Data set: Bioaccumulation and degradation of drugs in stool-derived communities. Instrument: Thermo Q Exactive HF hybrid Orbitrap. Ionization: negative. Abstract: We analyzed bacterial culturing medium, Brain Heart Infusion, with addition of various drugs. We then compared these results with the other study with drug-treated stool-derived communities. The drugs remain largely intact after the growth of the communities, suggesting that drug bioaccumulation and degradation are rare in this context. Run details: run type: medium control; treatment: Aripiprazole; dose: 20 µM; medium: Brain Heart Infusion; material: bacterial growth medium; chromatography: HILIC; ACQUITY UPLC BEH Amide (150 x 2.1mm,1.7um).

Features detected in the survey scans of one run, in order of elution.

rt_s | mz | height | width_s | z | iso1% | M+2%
110 | 319.078 | 2.7e5 | 4 | - | - | -
110 | 169.061 | 2.1e5 | 3 | - | - | -
111 | 425.241 | 1.1e6 | 9 | 1 | 22 | -
111 | 184.061 | 7.1e5 | 3 | - | - | -
111 | 173.104 | 1.4e5 | 8 | - | - | -
111 | 745.358 | 8.5e5 | 4 | 1 | 40 | 10
111 | 102.948 | 2.1e5 | 11 | - | - | -
111 | 197.056 | 1.9e5 | 6 | - | - | -
111 | 191.997 | 1.6e5 | 4 | - | - | -
111 | 298.055 | 1.4e5 | 3 | - | - | -
111 | 405.115 | 1.3e5 | 2 | - | - | -
112 | 119.034 | 8.5e5 | 14 | 1 | 5 | -
112 | 99.044 | 5.0e5 | 5 | - | - | -
112 | 313.114 | 4.0e5 | 4 | - | - | -
112 | 215.049 | 3.6e5 | 3 | - | - | -
112 | 245.114 | 2.7e5 | 4 | - | - | -
112 | 261.088 | 2.4e5 | 3 | - | - | -
112 | 216.088 | 1.9e5 | 6 | - | - | -
112 | 323.098 | 1.7e5 | 3 | - | - | -
112 | 154.062 | 1.7e5 | 3 | - | - | -
112 | 209.104 | 2.1e5 | 3 | - | - | -
112 | 174.933 | 1.8e5 | 4 | - | - | -
112 | 101.004 | 1.4e5 | 7 | - | - | -
112 | 244.130 | 1.3e5 | 3 | - | - | -
112 | 101.024 | 8.5e5 | 12 | - | - | -
112 | 275.039 | 5.1e5 | 4 | - | - | -
112 | 485.262 | 1.6e5 | 5 | - | - | -
113 | 200.056 | 3.3e5 | 5 | - | - | -
113 | 249.055 | 1.4e5 | 3 | - | - | -
113 | 161.084 | 1.5e5 | 1 | - | - | -
113 | 455.168 | 1.5e5 | 4 | - | - | -
114 | 600.251 | 1.4e6 | 8 | 1 | 35 | 9
114 | 356.256 | 1.3e6 | 3 | 1 | 22 | -
114 | 191.002 | 1.1e6 | 3 | 1 | 9 | 4
114 | 68.995 | 9.4e5 | 24 | - | - | -
114 | 164.057 | 6.9e5 | 3 | - | - | -
114 | 389.097 | 5.6e5 | 3 | 1 | 20 | -
114 | 229.119 | 4.8e5 | 9 | - | - | -
114 | 348.133 | 4.3e5 | 3 | 1 | 15 | 36
114 | 437.157 | 1.6e5 | 4 | - | - | -
114 | 366.131 | 1.5e5 | 2 | - | - | -
114 | 326.092 | 1.5e5 | 2 | - | - | -
114 | 470.249 | 1.5e5 | 3 | - | - | -
114 | 419.113 | 1.5e5 | 2 | - | - | -
114 | 352.152 | 1.3e5 | 5 | - | - | -
114 | 336.120 | 1.2e6 | 3 | 1 | 13 | -
114 | 124.062 | 9.0e5 | 3 | - | - | -
114 | 231.044 | 8.4e5 | 12 | 1 | 9 | -
114 | 389.157 | 7.4e5 | 5 | 1 | 16 | -
114 | 426.150 | 6.1e5 | 4 | 1 | 19 | -
114 | 209.049 | 4.2e5 | 3 | - | - | -
114 | 375.152 | 4.1e5 | 3 | 1 | 17 | -
114 | 551.216 | 4.0e5 | 3 | 1 | 47 | -
114 | 519.210 | 3.7e5 | 2 | 1 | 23 | -
114 | 566.227 | 1.6e5 | 2 | - | - | -
114 | 159.041 | 1.4e5 | 6 | - | - | -
115 | 540.268 | 1.4e6 | 3 | 1 | 26 | -
115 | 116.071 | 9.0e5 | 16 | - | - | -
115 | 588.269 | 6.2e5 | 3 | 1 | 27 | -
115 | 518.226 | 4.2e5 | 3 | 1 | 34 | -
115 | 82.953 | 2.7e5 | 9 | - | - | -
115 | 514.198 | 1.9e5 | 3 | - | - | -
115 | 396.118 | 1.8e5 | 3 | - | - | -
115 | 313.079 | 1.7e5 | 3 | - | - | -
115 | 427.137 | 8.6e5 | 3 | 1 | 21 | -
115 | 271.145 | 5.2e5 | 2 | - | - | -
115 | 285.084 | 3.4e5 | 3 | - | - | -
115 | 464.191 | 1.7e5 | 2 | - | - | -
115 | 351.093 | 1.5e5 | 5 | - | - | -
115 | 135.970 | 1.4e5 | 14 | - | - | -
115 | 201.034 | 1.4e6 | 4 | 1 | 8 | -
115 | 265.019 | 1.2e6 | 3 | 1 | 6 | -
115 | 152.023 | 7.1e5 | 3 | - | - | -
115 | 303.060 | 4.8e5 | 2 | - | - | -
115 | 353.068 | 4.3e5 | 3 | - | - | -
115 | 132.056 | 4.0e5 | 3 | - | - | -
115 | 441.199 | 3.9e5 | 3 | 1 | 26 | -
115 | 175.024 | 3.9e5 | 11 | - | - | -
115 | 108.019 | 3.4e5 | 3 | - | - | -
115 | 296.957 | 3.1e5 | 3 | - | - | -
115 | 505.267 | 2.1e5 | 3 | 1 | 32 | -
115 | 265.066 | 1.9e5 | 4 | - | - | -
115 | 479.062 | 1.8e5 | 3 | - | - | -
115 | 331.022 | 1.8e5 | 5 | - | - | -
115 | 401.119 | 1.7e5 | 3 | - | - | -
115 | 370.199 | 1.6e5 | 5 | - | - | -
115 | 214.022 | 1.6e5 | 3 | - | - | -
115 | 584.367 | 1.5e5 | 3 | - | - | -
115 | 151.548 | 1.3e5 | 2 | - | - | -
116 | 361.162 | 9.9e5 | 5 | 1 | 19 | 27
116 | 429.145 | 7.5e5 | 3 | 1 | 19 | -
116 | 157.036 | 7.4e5 | 3 | - | - | -
116 | 172.097 | 5.2e5 | 4 | - | - | -
116 | 61.987 | 4.7e5 | 3 | - | - | -
116 | 311.065 | 3.2e5 | 5 | - | - | -
116 | 566.283 | 2.4e5 | 4 | - | - | -
116 | 113.803 | 2.4e5 | 3 | - | - | -
116 | 113.806 | 2.3e5 | 3 | - | - | -
116 | 552.199 | 2.1e5 | 2 | - | - | -
116 | 477.197 | 2.0e5 | 5 | - | - | -
